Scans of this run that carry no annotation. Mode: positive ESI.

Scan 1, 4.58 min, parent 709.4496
709.452 100
361.186 14
534.898 12
641.737 12
129.091 12
463.827 11
135.003 11
344.148 11
380.990 11
518.809 10
523.126 10
131.108 9
190.151 9
318.997 9
538.985 9
366.326 9
707.382 9
159.139 9
275.190 9
323.210 8
547.167 8
670.646 8
676.647 8
398.878 8
542.748 8
613.885 8
365.109 7
307.006 7

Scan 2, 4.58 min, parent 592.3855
592.380 100
301.155 24
299.140 18
168.109 15
590.432 13
133.091 12
427.102 12
511.239 12
457.123 12
149.015 11
321.120 10
437.211 10
259.175 9
419.827 9
513.716 9
550.999 9
397.065 9
203.167 8
314.293 8
520.961 8
532.836 8
181.103 8
590.388 8
438.741 7
555.025 7
535.092 7
365.144 6
324.737 5

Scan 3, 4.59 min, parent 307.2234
307.225 100
178.130 13
300.868 12
239.112 9
169.016 6
276.160 6
247.108 6
207.173 6

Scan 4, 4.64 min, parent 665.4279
665.427 100
622.027 19
404.902 13
89.058 13
432.716 13
191.130 12
209.135 12
266.173 11
635.666 11
315.186 11
434.824 11
147.094 10
663.413 10
629.364 10
523.298 10
654.369 10
328.974 10
462.187 10
497.200 10
504.615 10
553.275 10
563.396 9
632.117 9
204.105 8
247.189 8
311.183 8
633.427 8
642.953 8

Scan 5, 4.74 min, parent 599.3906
599.385 100
341.302 21
298.822 20
313.161 18
345.194 14
215.140 13
424.854 13
206.152 12
153.128 11
596.387 11
299.130 11
505.305 10
106.034 10
116.112 10
113.132 10
176.136 9
513.185 9
237.162 9
375.092 9
345.243 8
385.438 8
421.275 8
223.887 8
267.111 8
499.162 8
597.376 8
285.127 7
381.875 7

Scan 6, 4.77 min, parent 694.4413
694.445 100
103.074 15
559.754 15
673.048 14
320.222 13
323.216 13
426.854 13
141.069 12
485.008 12
319.231 12
546.336 12
101.095 11
395.196 11
428.943 11
87.043 11
247.157 11
429.252 10
603.395 10
631.131 10
421.729 10
493.247 10
242.846 9
284.269 9
372.197 9
420.758 9
691.451 9
90.060 9
349.082 9

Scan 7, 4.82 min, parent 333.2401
333.239 100
331.228 20
235.077 7
314.089 6
79.020 6
331.348 6
145.100 6
163.080 5
177.126 5
205.935 5
274.185 5
316.252 4

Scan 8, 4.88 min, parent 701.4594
701.455 100
698.436 25
644.009 17
235.154 15
550.671 14
383.885 14
342.201 12
652.274 12
299.259 11
221.160 10
554.236 10
90.063 10
222.889 10
191.122 10
373.226 10
423.138 9
607.334 9
284.854 9
488.145 9
519.149 9
654.095 9
440.198 9
524.248 9
531.928 8
659.804 8
347.012 8
510.292 8
117.052 8

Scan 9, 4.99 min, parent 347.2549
347.254 100
262.081 10
327.242 9
186.023 8
289.204 8
302.025 8
243.008 7
345.286 7
262.128 7
154.018 7
300.892 7
294.227 6
345.244 6
264.748 6
303.829 5

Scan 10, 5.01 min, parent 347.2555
347.255 100
88.931 11
159.972 11
231.978 10
134.975 8
259.230 7
132.941 7
243.008 7
303.019 7
269.112 6
221.029 5

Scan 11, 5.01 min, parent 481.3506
481.349 100
339.247 46
340.253 23
479.335 14
263.239 13
291.851 13
337.239 13
429.328 13
237.185 12
141.126 12
245.159 12
358.752 12
219.129 11
307.360 11
228.228 10
135.126 10
80.946 10
138.986 10
209.144 10
215.893 9
465.358 9
353.160 9
422.438 9
424.343 9
127.100 9
260.135 9
405.295 9
443.307 9

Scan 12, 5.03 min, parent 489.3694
487.337 100
193.098 14
237.183 13
293.092 13
381.268 12
249.166 11
264.243 11
386.342 11
470.245 11
184.884 10
426.338 10
351.243 10
407.337 10
174.127 9
289.161 9
431.317 9
430.949 9
469.321 9
146.102 9
372.310 9
163.150 8
350.968 8
471.316 8
471.364 8
282.197 8
332.245 8
451.260 8
385.180 7

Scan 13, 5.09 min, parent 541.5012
541.502 100
539.352 14
352.164 12
241.133 11
523.497 11
201.163 10
418.254 10
147.102 10
79.054 10
271.247 10
200.950 9
290.217 9
483.148 9
227.171 8
267.166 8
273.188 8
318.213 8
381.205 8
383.229 8
212.047 8
312.753 8
494.157 8
405.173 8
361.755 8
431.317 8
524.496 8
110.027 7
299.227 7

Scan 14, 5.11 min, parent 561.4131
559.402 100
558.399 12
308.248 10
246.157 9
279.229 9
559.523 9
545.265 8
309.326 8
299.188 8
118.086 8
300.815 8
556.720 7
309.215 7
525.356 7
441.267 7
509.310 7
281.166 7
474.809 7
541.514 6
544.339 6
170.995 6
285.133 6
402.342 6
413.946 6
348.162 5
503.275 5
225.039 5
500.412 5

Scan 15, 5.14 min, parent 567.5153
567.521 100
310.309 50
282.276 26
549.512 25
311.323 22
299.310 16
392.212 16
375.309 15
331.158 15
531.314 15
329.203 14
327.299 12
178.094 11
239.075 11
551.265 11
118.074 11
221.151 11
560.919 11
142.940 10
319.317 10
321.145 10
321.235 10
355.187 10
361.232 10
211.058 9
511.332 9
253.217 9
564.304 9

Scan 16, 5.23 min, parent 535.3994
535.398 100
339.248 51
533.382 43
81.069 20
497.342 19
287.200 19
109.099 18
533.430 16
179.002 16
123.119 13
189.163 12
279.226 12
281.079 12
353.252 12
532.368 12
191.039 11
278.215 11
309.203 11
497.283 11
173.132 11
219.172 11
294.236 11
239.159 11
253.074 11
268.181 11
533.683 11
133.101 10
169.120 10

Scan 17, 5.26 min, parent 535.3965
339.251 100
535.399 84
533.382 37
340.253 25
532.369 6
533.333 5
311.225 5
501.388 5
465.141 4
319.223 4
337.225 4
339.202 3
162.907 3
231.062 3
253.141 3
185.026 3
216.990 3
123.080 3
405.357 3
137.103 3
185.889 3
400.295 3
171.123 3
281.181 3
335.259 3
502.394 3
520.406 3
342.054 3

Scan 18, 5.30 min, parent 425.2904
425.289 100
423.231 12
387.328 11
151.103 9
423.749 8
315.116 8
149.120 8
341.088 7
377.334 7
390.975 7
365.115 7
213.184 6
148.924 6
203.169 6
226.962 6
325.293 6
235.087 5
364.325 5
405.300 5
312.131 4

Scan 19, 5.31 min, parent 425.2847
182.086 100
252.181 92
275.286 92
119.015 79
215.146 77
243.067 73
406.340 71
339.269 63
377.347 60
333.129 56
381.231 56
387.326 56
389.341 54
404.826 50
177.168 48
235.072 44
363.321 38
323.253 37
405.327 37
379.194 35

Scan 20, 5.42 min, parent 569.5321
569.533 100
551.521 8
317.252 5
567.394 5
552.521 4
566.571 3
331.303 3
310.311 2
566.381 2
117.035 2
299.240 2
318.248 2
549.452 2
141.081 1
526.328 1
527.309 1
535.329 1
566.283 1
96.088 1
197.140 1
361.231 1
553.527 1
300.307 1
314.296 1
536.318 1
85.028 1
277.215 1
333.158 1

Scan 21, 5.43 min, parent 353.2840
331.302 100
99.062 63
113.075 51
117.072 51
77.003 49
158.996 43
145.108 38
333.323 36
140.153 33
207.065 31
313.283 31
235.241 30
97.099 29
109.101 28
309.314 28
101.040 27
147.070 27
245.224 27
269.095 27
153.108 26
351.288 26
116.973 25
295.292 25
101.076 24
167.956 24
123.115 23
351.183 23
285.244 22

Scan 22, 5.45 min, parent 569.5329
569.533 100
567.397 10
551.519 9
282.283 6
310.333 5
531.442 4
566.425 4
310.310 4
407.317 3
401.144 3
566.567 3
507.304 3
207.175 3
300.356 2
331.252 2
426.500 2
135.115 2
381.310 2
525.300 2
290.068 2
313.168 2
314.752 2
513.349 2
155.095 2
465.256 2
299.183 2
344.260 2
417.393 2

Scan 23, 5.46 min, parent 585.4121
361.231 100
585.413 73
362.237 13
583.399 10
299.140 5
339.254 4
583.257 3
229.107 3
205.078 3
300.152 3
328.220 3
518.151 3
297.117 3
238.145 3
363.230 3
305.155 2
569.399 2
81.067 2
207.174 2
529.467 2
539.124 2
567.453 2
568.465 2
269.148 2
256.008 2
269.212 2
583.571 2
327.228 2

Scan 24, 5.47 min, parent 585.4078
361.232 100
585.411 75
362.233 17
583.384 6
339.254 4
565.384 3
299.138 2
297.117 2
281.251 2
363.237 2
547.613 2
185.142 2
583.261 1
289.193 1
551.453 1
388.110 1
219.174 1
305.137 1
335.221 1
435.405 1
159.136 1
262.168 1
583.568 1
269.070 1
395.181 1
411.294 1
163.144 1
181.056 1

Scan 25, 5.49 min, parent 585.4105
361.234 100
585.412 77
362.234 21
583.392 7
583.253 5
339.258 3
363.240 3
359.217 3
299.133 2
287.152 2
311.287 2
583.547 2
500.354 1
297.123 1
565.378 1
568.401 1
269.144 1
97.100 1
177.125 1
237.105 1
310.208 1
421.331 1
235.201 1
306.173 1
583.074 1
582.291 1
330.160 1
511.228 1

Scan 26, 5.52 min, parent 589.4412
587.550 100
589.444 76
587.424 21
339.249 20
361.227 14
586.402 11
362.241 11
573.450 9
337.232 7
205.197 4
335.173 4
429.378 4
505.276 4
574.459 4
415.330 3
479.387 3
571.435 3
586.526 3
572.445 3
137.134 3
543.292 3
135.122 3
279.225 3
553.293 3
245.210 3
360.746 3
587.711 3
163.144 3

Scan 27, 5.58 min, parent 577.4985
147.115 100
559.474 80
381.291 74
561.469 74
575.424 44
229.144 43
538.360 43
211.134 38
219.209 38
293.245 38
107.087 37
147.056 37
391.358 36
541.460 35
575.346 35
188.026 34
455.174 33
520.279 33
243.214 33
427.047 33
403.368 32
415.353 32
97.103 31
179.141 31
297.249 31
174.982 30
237.219 30
212.069 29

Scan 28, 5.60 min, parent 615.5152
300.261 100
299.260 96
613.434 61
281.258 44
335.214 29
111.080 27
541.205 21
577.308 20
317.271 18
505.244 18
337.242 17
462.199 17
334.223 16
362.235 16
518.388 16
140.901 16
281.132 16
336.217 16
117.088 15
329.955 15
416.683 15
141.091 15
263.238 15
472.351 15
473.318 15
553.252 15
241.031 14
279.231 14

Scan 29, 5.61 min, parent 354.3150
331.305 100
354.315 38
332.304 32
313.293 18
131.090 17
349.318 16
113.077 15
101.041 10
77.006 10
89.040 9
333.307 9
129.077 8
75.026 7
117.071 7
310.300 7
182.188 6
147.087 6
295.289 6
145.103 6
313.114 6
329.291 6
79.023 5
85.102 5
80.950 5
99.061 5
141.109 5
141.164 5
135.088 5

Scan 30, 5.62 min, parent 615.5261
613.444 100
299.257 58
577.321 32
337.237 31
297.241 24
281.251 23
211.086 23
531.217 20
221.232 17
256.973 17
336.208 17
339.159 17
449.346 16
612.421 16
161.133 16
281.839 16
575.006 15
493.293 14
594.268 14
217.076 14
304.089 14
339.245 14
373.264 14
475.164 14
333.259 13
361.261 13
473.338 13
475.101 13

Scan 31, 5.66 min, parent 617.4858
615.459 100
299.256 30
540.008 25
337.229 15
558.022 12
477.988 10
614.446 9
575.330 9
300.259 9
615.587 8
299.140 8
317.205 7
281.248 7
413.974 6
577.339 6
436.267 6
393.977 6
207.173 6
133.102 6
155.148 6
546.129 5
205.045 5
579.227 5
448.952 5
533.354 5
554.359 5
579.156 5
245.243 5

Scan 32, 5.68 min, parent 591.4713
339.247 100
391.352 50
589.444 41
559.476 40
575.458 40
588.550 38
279.232 32
295.225 30
589.551 29
577.483 28
337.233 28
463.386 28
305.241 26
166.166 24
435.345 23
539.442 23
557.474 23
175.148 23
375.370 22
303.233 21
311.225 20
419.354 19
560.480 19
237.072 18
588.349 18
589.368 18
247.241 17
549.320 17

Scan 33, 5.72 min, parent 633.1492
633.149 100
592.390 5
338.166 5
437.140 5
447.108 5
356.068 5
373.088 5
371.114 4
552.493 4
631.334 4
287.005 4
555.717 4
466.401 4
373.113 4
631.463 4
355.070 4
392.315 4
442.897 4
353.230 4
359.027 4
443.297 4
445.122 4
463.345 4
206.147 4
340.257 4
331.099 3
351.213 3
630.234 3

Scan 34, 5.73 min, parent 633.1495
633.150 100
372.098 7
357.067 5
267.997 4
371.097 4
374.111 4
631.430 4
355.067 3
225.042 3
224.066 3
365.153 3
297.088 3
630.300 3
630.745 3
283.045 3
374.083 3
225.069 3
356.075 3
173.021 2
483.391 2
630.227 2
448.113 2
106.999 2
162.133 2
205.080 2
373.114 2
284.050 2
281.050 2

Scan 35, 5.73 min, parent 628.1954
371.103 100
355.068 88
331.101 71
223.065 55
372.101 54
341.018 37
299.058 36
343.103 32
429.091 25
281.051 24
285.010 23
374.102 22
445.129 22
391.200 21
356.066 19
359.026 18
431.083 15
225.057 14
149.040 13
357.061 13
373.089 13
392.299 12
363.162 12
300.068 11
430.090 11
267.000 11
286.091 11
625.626 11

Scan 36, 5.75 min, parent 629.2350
331.103 100
629.234 51
343.100 34
371.106 31
355.069 30
223.063 17
332.101 11
627.211 10
281.059 8
627.454 8
356.069 7
583.239 7
299.123 6
344.102 6
372.101 5
447.121 5
215.056 5
267.007 5
345.112 5
274.764 5
445.124 5
358.072 4
590.010 4
270.279 4
297.095 4
317.264 4
409.183 4
531.267 4

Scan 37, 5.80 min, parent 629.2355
331.103 100
629.237 70
343.103 44
332.105 41
344.106 11
299.109 8
351.033 5
326.984 5
627.258 5
223.172 4
175.025 4
187.003 4
482.873 4
297.167 4
589.473 4
416.153 4
130.061 4
297.092 4
333.108 4
345.251 4
355.283 4
372.090 4
510.246 4
626.430 4
223.057 3
391.298 3
223.082 3
322.174 3

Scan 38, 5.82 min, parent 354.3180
331.303 100
131.087 47
147.083 25
113.075 24
332.305 24
193.091 21
314.294 21
313.302 20
352.356 18
295.278 16
112.036 15
211.160 15
207.170 14
349.331 14
352.140 14
180.074 13
75.026 13
354.318 12
267.122 11
307.338 11
311.273 11
133.148 10
157.983 10
337.347 10
288.090 10
178.097 9
295.302 9
139.076 9

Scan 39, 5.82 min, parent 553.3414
551.632 100
550.629 75
551.374 15
497.436 15
137.134 13
550.362 12
363.347 11
338.179 10
199.022 10
252.202 10
187.989 10
223.062 10
275.195 10
362.962 10
205.106 9
255.230 9
348.016 9
235.119 8
512.237 8
551.275 8
551.556 8
337.169 8
473.436 8
247.171 8
295.088 7
310.838 7
341.972 7
400.336 7

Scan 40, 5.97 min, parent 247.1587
124.086 100
165.113 13
125.087 11
80.944 7
196.864 6
190.119 5
148.088 5
97.887 5
206.144 4
188.103 4

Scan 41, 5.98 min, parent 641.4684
641.470 100
361.230 54
639.456 19
299.259 14
311.288 12
638.541 12
151.097 11
323.173 11
359.213 10
389.818 10
333.797 10
471.273 9
507.077 9
524.377 9
318.997 8
342.207 8
306.819 8
340.295 8
397.157 8
533.461 8
639.366 8
639.513 8
520.265 8
474.270 7
598.985 7
617.413 7
339.837 7
446.735 7

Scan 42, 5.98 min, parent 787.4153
619.490 100
620.490 39
339.247 17
619.281 13
184.069 12
618.475 10
546.273 9
184.885 8
361.235 8
617.480 8
501.470 7
233.093 7
436.986 7
278.949 6
300.269 6
343.218 6
574.257 6
258.117 6
271.939 6
670.996 6
619.668 6
192.082 5
358.212 5
367.791 5
640.477 5
231.901 5
451.325 5
499.277 5

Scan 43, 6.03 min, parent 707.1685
707.168 100
373.106 6
429.085 5
167.055 5
446.122 4
371.099 4
372.113 4
449.127 4
357.078 4
445.118 3
474.167 3
192.998 3
284.039 3
651.159 3
110.101 3
296.859 2
267.009 2
208.033 2
223.074 2
268.983 2
300.058 2
381.296 2
448.815 2
652.005 2
463.372 2
537.280 2
285.820 2
463.409 2

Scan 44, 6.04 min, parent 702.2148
429.088 100
355.071 97
371.098 81
297.084 76
281.052 61
663.454 60
356.074 59
372.101 46
445.112 41
430.090 39
357.078 34
341.022 32
373.103 31
563.085 30
286.010 27
221.086 26
284.820 26
300.057 26
664.448 26
223.059 23
635.418 23
644.000 23
279.027 22
304.966 22
151.042 22
226.041 22
344.008 21
557.384 21

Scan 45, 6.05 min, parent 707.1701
707.172 100
373.105 6
372.106 5
431.086 5
357.064 4
447.123 4
343.007 3
223.065 3
374.091 3
242.847 3
355.064 2
281.047 2
375.113 2
224.058 2
490.298 2
359.029 2
657.979 2
687.396 2
704.450 2
213.126 2
225.059 2
300.069 2
574.961 2
588.988 2
299.064 2
386.866 2
449.134 2
490.693 2

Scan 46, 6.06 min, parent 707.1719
707.166 100
225.043 5
254.822 5
607.399 4
196.873 4
676.433 4
693.477 4
590.416 4
223.058 3
300.065 3
224.073 3
328.982 3
451.296 3
357.073 3
429.097 3
496.440 3
446.125 3
541.271 3
593.994 3
669.505 3
315.100 3
445.129 3
249.049 2
475.122 2
577.474 2
668.310 2
675.425 2
434.085 2

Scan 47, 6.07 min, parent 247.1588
124.087 100
189.111 14
80.947 9
194.864 8
107.967 8
148.089 8
125.086 7
118.951 6
135.971 5

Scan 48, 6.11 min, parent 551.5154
517.457 100
413.260 61
473.433 55
242.854 50
549.320 49
495.143 45
294.320 43
418.766 42
538.506 36
149.136 35
296.325 35
323.142 35
387.373 35
431.200 35
338.926 34
373.198 34
548.326 33
298.345 32
380.748 32
269.260 29
296.261 28
371.167 28
412.837 27
512.822 27
346.792 25
308.060 24
437.803 24
531.445 24

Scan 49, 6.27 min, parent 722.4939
685.438 100
664.450 20
663.456 18
686.440 16
439.201 13
317.202 7
652.245 6
556.736 6
528.008 6
681.654 6
287.896 6
552.378 5
337.197 5
327.014 5
351.352 5
551.332 5
679.484 5
439.308 5
495.275 5
523.227 5
442.304 5
647.407 5
327.828 4
393.802 4
323.150 4
372.709 4
488.952 4
184.884 4

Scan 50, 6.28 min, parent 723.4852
685.433 100
686.441 27
663.450 14
664.471 6
687.438 5
608.393 4
607.392 4
495.260 4
665.454 4
551.323 3
552.323 2
343.779 2
385.200 2
496.275 2
440.206 2
348.016 2
687.374 2
390.756 2
402.953 2
664.605 2
721.387 2
389.977 2
663.397 2
331.856 2
363.848 2
373.218 2
609.388 2
683.330 2

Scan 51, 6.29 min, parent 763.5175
101.072 100
761.461 15
517.989 15
763.508 14
380.798 13
425.029 13
743.986 13
589.820 12
722.347 12
594.737 11
425.927 11
444.794 11
270.977 10
178.122 10
450.910 10
576.567 10
597.748 10
609.830 10
605.881 9
761.598 9
80.947 9
436.977 9
318.834 9
714.942 9
759.991 9
373.280 8
384.772 8
196.865 8

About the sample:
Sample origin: Homo sapiens
MS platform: maXis
Dataset: DrugMetabolism
